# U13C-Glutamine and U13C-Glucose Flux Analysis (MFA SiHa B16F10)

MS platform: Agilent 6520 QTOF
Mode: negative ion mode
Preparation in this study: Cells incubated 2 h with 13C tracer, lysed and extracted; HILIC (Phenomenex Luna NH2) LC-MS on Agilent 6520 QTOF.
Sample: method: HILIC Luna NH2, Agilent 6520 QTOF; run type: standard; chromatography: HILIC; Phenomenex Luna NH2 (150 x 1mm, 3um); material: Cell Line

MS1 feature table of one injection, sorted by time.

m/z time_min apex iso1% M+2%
511.004 18.96 8.7e2 - -
328.045 18.96 8.5e2 - -
504.879 18.98 1.5e3 - -
875.029 18.98 1.3e3 41 -
152.930 18.98 1.1e3 - -
454.890 18.98 9.1e2 - -
448.260 19.00 7.8e2 - -
525.980 19.01 2.0e3 - -
397.538 19.01 1.0e3 - -
271.098 19.01 9.5e2 - -
168.978 19.01 9.1e2 - -
997.014 19.01 8.6e2 - -
214.917 19.01 7.9e2 - -
228.941 19.03 1.6e3 - -
423.272 19.03 9.0e2 - -
236.914 19.03 8.0e2 - -
463.976 19.05 1.7e3 - -
485.986 19.05 1.6e3 - -
469.985 19.05 1.6e3 - -
435.277 19.05 1.1e3 - -
235.110 19.05 9.8e2 - -
200.962 19.05 8.6e2 - -
245.094 19.05 8.6e2 - -
152.928 19.10 9.2e2 - -
137.935 19.11 9.4e2 - -
581.975 19.13 2.1e3 - -
259.918 19.13 1.1e3 - -
556.863 19.15 8.3e2 - -
134.972 19.16 1.4e3 - -
480.881 19.16 8.0e2 - -
133.011 19.16 7.6e2 - -
460.871 19.18 1.1e3 - -
285.098 19.18 1.0e3 - -
264.005 19.18 8.9e2 - -
186.973 19.20 1.3e3 - -
270.945 19.20 8.5e2 - -
459.307 19.21 1.2e3 - -
380.904 19.21 1.1e3 - -
254.957 19.21 9.2e2 - -
347.211 19.21 8.8e2 - -
